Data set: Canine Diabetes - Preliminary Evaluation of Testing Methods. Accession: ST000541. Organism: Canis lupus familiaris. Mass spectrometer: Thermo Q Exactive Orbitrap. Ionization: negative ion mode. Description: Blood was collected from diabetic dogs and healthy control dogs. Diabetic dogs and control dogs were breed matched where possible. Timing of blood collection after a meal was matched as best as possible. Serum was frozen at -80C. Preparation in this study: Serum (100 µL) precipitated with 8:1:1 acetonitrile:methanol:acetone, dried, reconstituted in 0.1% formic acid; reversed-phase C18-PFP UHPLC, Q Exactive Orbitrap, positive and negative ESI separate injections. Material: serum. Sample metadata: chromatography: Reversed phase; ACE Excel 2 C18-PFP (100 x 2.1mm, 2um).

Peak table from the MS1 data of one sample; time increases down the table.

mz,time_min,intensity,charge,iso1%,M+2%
201.1496,11.57,6.6e4,-,-,-
304.9139,11.57,4.7e4,-,-,-
207.9310,11.57,4.0e4,-,-,-
378.9183,11.57,3.4e4,-,-,-
242.9433,11.58,3.3e5,-,-,-
136.9097,11.58,4.9e4,-,-,-
560.2629,11.60,9.8e4,-,-,-
179.0712,11.60,4.2e4,-,-,-
207.1026,11.63,6.1e4,-,-,-
365.2099,11.64,1.1e5,1,19,32
604.3256,11.64,5.4e4,-,-,-
251.0925,11.64,5.3e4,-,-,-
465.2081,11.64,4.3e4,-,-,-
459.1913,11.64,3.5e4,1,24,-
397.2206,11.66,3.0e5,1,21,-
253.1445,11.66,1.3e5,-,-,-
255.1601,11.66,9.7e4,1,17,-
387.1923,11.66,4.8e4,-,-,-
195.9130,11.67,5.5e4,-,-,-
197.9100,11.67,4.7e4,-,-,-
94.9247,11.67,3.7e4,-,-,-
584.3568,11.69,3.3e5,1,36,6
227.1289,11.69,1.3e5,-,-,-
652.3445,11.69,3.2e4,-,-,-
160.9566,11.70,2.3e5,-,-,-
162.9536,11.70,1.5e5,-,-,-
222.9559,11.70,9.0e4,-,-,-
286.9494,11.70,8.5e4,-,-,-
500.2782,11.72,7.7e4,1,28,-
604.3255,11.74,4.1e5,1,33,-
445.2959,11.74,1.6e5,-,-,-
257.1758,11.74,1.1e5,1,15,-
335.1862,11.76,8.9e4,-,-,-
311.1863,11.78,1.6e5,-,-,-
193.0869,11.78,6.7e4,-,-,-
227.1288,11.79,2.0e5,-,-,-
170.9442,11.79,6.9e4,-,-,-
325.2018,11.80,1.1e5,-,-,-
207.1389,11.85,1.4e5,-,-,-
311.2228,11.85,6.8e4,-,-,-
187.1339,11.85,5.4e4,-,-,-
241.1445,11.85,4.6e4,-,-,-
287.2226,11.85,3.9e4,-,-,-
102.9566,11.86,4.8e5,-,-,-
201.9912,11.86,1.4e5,1,8,36
331.2492,11.88,1.0e5,-,-,-
307.1547,11.89,9.2e4,-,-,-
239.1652,11.91,1.5e5,-,-,-
316.9477,11.91,6.0e4,-,-,-
90.9332,11.91,5.4e4,-,-,-
238.9316,11.91,4.4e4,-,-,-
117.0194,11.92,5.3e4,-,-,-
362.9695,11.94,3.3e4,-,-,-
314.1608,11.95,1.8e5,-,-,-
240.0877,11.95,9.5e4,-,-,-
197.0818,11.95,5.2e4,-,-,-
104.9537,11.98,1.9e5,-,-,-
257.1758,12.00,1.3e5,1,18,-
309.1707,12.01,4.0e5,1,20,-
248.9603,12.01,1.8e5,-,-,-
183.1025,12.01,4.5e4,-,-,-
201.1495,12.01,4.4e4,-,-,-
377.1578,12.01,3.9e4,-,-,-
90.9332,12.03,5.8e4,-,-,-
213.1495,12.03,3.4e4,-,-,-
180.9730,12.04,3.2e5,-,-,-
205.9420,12.04,6.8e4,-,-,-
207.9393,12.04,3.6e4,-,-,-
91.0296,12.06,3.8e4,-,-,-
166.0510,12.06,3.8e4,-,-,-
279.1599,12.07,6.3e4,-,-,-
236.1416,12.10,8.1e4,-,-,-
177.0920,12.10,6.8e4,-,-,-
361.1631,12.11,3.7e5,1,22,-
236.1055,12.11,1.3e5,-,-,-
221.1543,12.11,1.3e5,-,-,-
329.1523,12.11,1.1e5,-,-,-
93.0074,12.11,8.2e4,-,-,-
395.2436,12.11,7.7e4,-,-,-
273.2072,12.11,6.6e4,-,-,-
220.1458,12.11,6.5e4,-,-,-
429.1507,12.11,5.2e4,-,-,-
351.1344,12.11,5.2e4,-,-,-
431.2210,12.11,4.5e4,-,-,-
165.0556,12.14,4.0e4,-,-,-
169.1233,12.16,6.1e4,-,-,-
239.1652,12.17,1.4e5,-,-,-
377.1578,12.17,7.9e4,-,-,-
355.1763,12.17,3.3e4,-,-,-
207.1389,12.19,2.3e5,1,12,-
82.9536,12.19,5.4e4,-,-,-
243.1963,12.20,6.9e4,-,-,-
307.1914,12.22,1.8e5,-,-,-
307.1549,12.22,4.1e4,-,-,-
92.9278,12.23,5.7e4,-,-,-
313.2383,12.26,5.8e4,-,-,-
287.2225,12.27,6.5e4,-,-,-
136.8947,12.30,9.8e4,-,-,-
355.1763,12.30,4.2e4,-,-,-
343.2126,12.32,5.4e4,-,-,-
435.2964,12.33,3.0e5,1,26,-
425.2679,12.33,9.1e4,-,-,-
500.2784,12.35,1.1e5,1,25,-
307.1549,12.35,3.6e4,-,-,-
129.9758,12.36,2.3e5,-,-,-
114.9898,12.36,6.4e4,-,-,-
335.2228,12.36,4.0e4,-,-,-
512.2989,12.38,5.6e4,-,-,-
239.1289,12.41,6.9e4,-,-,-
378.2413,12.42,4.3e5,1,20,-
309.1708,12.42,2.1e5,-,-,-
277.1806,12.42,8.3e4,-,-,-
287.2227,12.42,5.7e4,-,-,-
313.2385,12.44,7.0e4,-,-,-
368.9764,12.45,4.5e4,-,-,-
271.1914,12.48,9.3e4,-,-,-
309.1707,12.51,3.7e5,1,19,-
90.9332,12.51,8.4e4,-,-,-
315.2538,12.51,6.0e4,-,-,-
562.3145,12.51,5.0e4,-,-,-
283.1913,12.52,8.4e4,-,-,-
182.9000,12.52,5.7e4,-,-,-
437.2405,12.54,1.1e5,1,22,-
488.2378,12.54,7.8e4,1,27,-
586.3153,12.55,5.7e4,-,-,-
191.1077,12.56,4.1e5,1,12,-
512.2992,12.56,3.6e5,1,26,-
524.2783,12.56,4.5e4,-,-,-
580.2868,12.56,3.5e4,-,-,-
474.2624,12.58,5.2e4,-,-,-
500.2781,12.59,7.3e4,1,32,-
195.1390,12.59,6.1e4,-,-,-
435.2499,12.61,1.4e5,-,-,-
307.1162,12.61,1.0e5,-,-,-
255.1965,12.61,4.5e4,-,-,-
262.9113,12.61,4.4e4,-,-,-
300.0668,12.64,6.6e4,-,-,-
285.2069,12.64,4.5e4,-,-,-
290.0381,12.64,3.8e4,-,-,-
562.3148,12.65,3.0e5,1,30,-
286.0512,12.65,6.4e4,-,-,-
257.0486,12.65,5.0e4,-,-,-
215.1650,12.65,4.8e4,-,-,-
586.3148,12.67,1.4e5,1,35,-
368.9762,12.70,2.3e5,1,7,-
538.3148,12.70,1.4e5,1,28,12
316.2573,12.70,6.4e4,-,-,-
346.9744,12.70,3.8e4,-,-,-
556.3256,12.71,1.6e5,1,26,-
450.2623,12.71,5.9e4,-,-,-
239.1288,12.72,1.0e5,-,-,-
500.2783,12.74,9.3e4,1,30,-
239.1650,12.74,4.6e4,-,-,-
588.3302,12.75,1.5e5,1,34,9
393.1007,12.75,1.3e5,-,-,-
544.2680,12.75,1.2e5,-,-,-
429.1508,12.75,6.7e4,-,-,-
329.1522,12.77,9.8e4,-,-,-
383.2416,12.77,5.4e4,-,-,-
313.0784,12.78,3.5e5,1,28,15
328.9035,12.78,5.1e4,-,-,-
619.2887,12.78,4.9e4,1,39,-
396.0008,12.78,4.4e4,-,-,-
526.2922,12.81,3.8e4,-,-,-
415.1716,12.83,8.6e4,-,-,-
325.2017,12.83,7.9e4,-,-,-
118.9237,12.83,7.7e4,-,-,-
260.9161,12.86,1.3e5,-,-,-
606.3024,12.86,9.0e4,1,37,-
528.2841,12.86,5.3e4,-,-,-
249.1493,12.88,6.5e4,-,-,-
520.2679,12.88,4.5e4,-,-,-
214.0508,12.88,3.9e4,-,-,-
246.8862,12.88,3.7e4,-,-,-
509.1242,12.88,3.6e4,1,35,-
213.8799,12.88,3.4e4,-,-,-
229.1808,12.90,3.3e4,-,-,-
568.2654,12.91,8.8e4,-,-,-
90.9332,12.91,8.8e4,-,-,-
566.2500,12.91,5.1e4,1,21,-
524.2781,12.93,4.0e5,1,33,7
249.1130,12.93,1.1e5,-,-,-
383.2413,12.94,2.3e5,1,19,-
285.2070,12.94,1.3e5,-,-,-
263.1651,12.94,1.0e5,1,16,-
351.2306,12.94,9.3e4,-,-,-
415.1786,12.96,3.8e4,-,-,-
145.9316,12.96,3.4e4,-,-,-
632.3179,12.97,3.2e5,1,29,6
554.3019,12.97,2.2e5,1,26,31
636.2606,12.97,1.3e5,1,43,15
504.3074,12.97,5.5e4,-,-,-
700.3051,12.97,4.0e4,-,-,-
622.2898,12.97,3.5e4,-,-,-
163.8973,12.98,4.7e5,-,-,-
295.1550,12.98,2.8e5,-,-,-
121.9046,12.98,1.2e5,-,-,-
309.2071,12.98,7.3e4,-,-,-
164.8972,12.98,5.2e4,-,-,-
736.2618,12.98,3.9e4,-,-,-
